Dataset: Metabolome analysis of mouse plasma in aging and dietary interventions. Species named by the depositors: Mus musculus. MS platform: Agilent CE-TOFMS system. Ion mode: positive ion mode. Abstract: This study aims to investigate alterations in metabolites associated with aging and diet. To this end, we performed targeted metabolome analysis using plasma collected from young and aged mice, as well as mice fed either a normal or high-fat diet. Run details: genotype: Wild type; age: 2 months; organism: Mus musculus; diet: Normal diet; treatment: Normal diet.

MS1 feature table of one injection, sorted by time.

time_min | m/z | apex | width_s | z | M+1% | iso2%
11.74 | 67.219 | 2.9e3 | 4 | - | - | -
11.75 | 67.166 | 3.9e3 | 5 | - | - | -
11.75 | 297.245 | 2.7e3 | 69 | - | - | -
11.75 | 87.080 | 2.7e3 | 13 | - | - | -
11.79 | 68.017 | 3.7e3 | 5 | - | - | -
11.79 | 101.013 | 2.8e3 | 8 | - | - | -
11.80 | 162.995 | 3.8e3 | 17 | - | - | -
11.81 | 66.024 | 8.7e3 | 6 | - | - | -
11.81 | 162.990 | 3.7e3 | 5 | - | - | -
11.81 | 64.017 | 2.8e3 | 28 | - | - | -
11.82 | 67.021 | 3.1e3 | 7 | - | - | -
11.82 | 67.247 | 2.7e3 | 5 | - | - | -
11.82 | 385.291 | 2.7e3 | 52 | - | - | -
11.82 | 267.228 | 2.3e3 | 6 | - | - | -
11.85 | 182.038 | 2.7e3 | 7 | - | - | -
11.88 | 165.007 | 2.6e3 | 14 | - | - | -
11.89 | 66.253 | 7.6e3 | 9 | - | - | -
11.89 | 66.540 | 4.9e3 | 5 | - | - | -
11.89 | 297.239 | 2.5e3 | 5 | - | - | -
11.91 | 66.277 | 7.0e3 | 5 | - | - | -
11.92 | 162.995 | 3.6e3 | 5 | - | - | -
11.94 | 116.996 | 4.9e3 | 13 | - | - | -
11.94 | 87.082 | 2.5e3 | 33 | - | - | -
11.95 | 107.069 | 3.4e3 | 5 | - | - | -
11.95 | 66.926 | 3.3e3 | 5 | - | - | -
11.97 | 55.037 | 9.8e3 | 14 | - | - | -
11.99 | 182.038 | 2.6e3 | 7 | - | - | -
12.00 | 67.162 | 3.4e3 | 12 | - | - | -
12.01 | 67.413 | 2.4e3 | 7 | - | - | -
12.02 | 97.211 | 2.4e3 | 12 | - | - | -
12.04 | 67.271 | 2.6e3 | 8 | - | - | -
12.04 | 251.073 | 2.5e3 | 9 | - | - | -
12.05 | 116.986 | 4.4e3 | 9 | - | - | -
12.07 | 162.990 | 3.7e3 | 6 | - | - | -
12.08 | 66.206 | 9.3e3 | 5 | - | - | -
12.09 | 101.009 | 2.6e3 | 33 | - | - | -
12.10 | 64.979 | 2.5e3 | 8 | - | - | -
12.11 | 93.052 | 4.9e3 | 41 | - | - | -
12.11 | 66.870 | 3.3e3 | 7 | - | - | -
12.11 | 64.020 | 2.6e3 | 17 | - | - | -
12.11 | 64.961 | 2.4e3 | 5 | - | - | -
12.14 | 66.029 | 8.7e3 | 7 | - | - | -
12.14 | 66.230 | 7.9e3 | 5 | - | - | -
12.14 | 107.069 | 3.9e3 | 11 | - | - | -
12.15 | 162.995 | 3.5e3 | 15 | - | - | -
12.15 | 67.403 | 2.5e3 | 5 | - | - | -
12.17 | 183.211 | 2.3e3 | 9 | - | - | -
12.19 | 129.033 | 1.1e4 | 29 | - | - | -
12.19 | 183.215 | 2.3e3 | 19 | - | - | -
12.22 | 64.016 | 2.7e3 | 5 | - | - | -
12.23 | 101.013 | 2.5e3 | 9 | - | - | -
12.23 | 385.298 | 2.3e3 | 4 | - | - | -
12.24 | 67.021 | 3.4e3 | 7 | - | - | -
12.24 | 164.984 | 2.3e3 | 10 | - | - | -
12.25 | 66.019 | 8.6e3 | 7 | - | - | -
12.25 | 297.245 | 2.7e3 | 25 | - | - | -
12.28 | 251.073 | 2.7e3 | 16 | - | - | -
12.28 | 67.313 | 2.6e3 | 4 | - | - | -
12.28 | 137.032 | 2.6e3 | 275 | - | - | -
12.29 | 116.108 | 4.6e3 | 4 | - | - | -
12.29 | 68.076 | 2.7e3 | 5 | - | - | -
12.30 | 118.119 | 3.0e3 | 6 | - | - | -
12.33 | 66.879 | 3.5e3 | 5 | - | - | -
12.37 | 68.015 | 3.5e3 | 7 | - | - | -
12.39 | 116.986 | 4.5e3 | 6 | - | - | -
12.39 | 67.280 | 2.6e3 | 5 | - | - | -
12.39 | 297.239 | 2.5e3 | 3 | - | - | -
12.40 | 55.037 | 1.0e4 | 12 | - | - | -
12.40 | 146.119 | 2.8e3 | 5 | - | - | -
12.41 | 97.171 | 4.8e3 | 42 | - | - | -
12.41 | 487.358 | 2.8e3 | 19 | - | - | -
12.42 | 66.253 | 7.8e3 | 9 | - | - | -
12.43 | 66.399 | 5.7e3 | 7 | - | - | -
12.43 | 165.008 | 2.8e3 | 18 | - | - | -
12.44 | 68.019 | 3.8e3 | 3 | - | - | -
12.45 | 162.990 | 4.3e3 | 9 | - | - | -
12.45 | 135.028 | 3.7e3 | 96 | - | - | -
12.45 | 101.012 | 3.2e3 | 4 | - | - | -
12.45 | 84.962 | 3.0e3 | 134 | - | - | -
12.48 | 93.050 | 4.4e3 | 8 | - | - | -
12.48 | 182.033 | 2.9e3 | 41 | - | - | -
12.48 | 164.984 | 2.2e3 | 9 | - | - | -
12.49 | 100.076 | 3.0e3 | 961 | - | - | -
12.51 | 66.587 | 4.6e3 | 7 | - | - | -
12.51 | 311.254 | 4.5e3 | 20 | - | - | -
12.52 | 66.230 | 7.9e3 | 9 | - | - | -
12.54 | 68.072 | 2.5e3 | 7 | - | - | -
12.55 | 66.389 | 6.0e3 | 5 | - | - | -
12.57 | 65.958 | 9.2e3 | 5 | - | - | -
12.57 | 66.357 | 6.3e3 | 3 | - | - | -
12.57 | 429.319 | 2.3e3 | 67 | - | - | -
12.59 | 65.977 | 9.2e3 | 11 | - | - | -
12.59 | 67.025 | 3.2e3 | 3 | - | - | -
12.59 | 101.009 | 2.4e3 | 11 | - | - | -
12.60 | 425.219 | 6.9e3 | 96 | - | - | -
12.60 | 162.995 | 3.5e3 | 7 | - | - | -
12.61 | 68.022 | 3.9e3 | 11 | - | - | -
12.61 | 297.244 | 2.6e3 | 4 | - | - | -
12.62 | 64.018 | 3.2e3 | 44 | - | - | -
12.62 | 118.061 | 2.9e3 | 5 | - | - | -
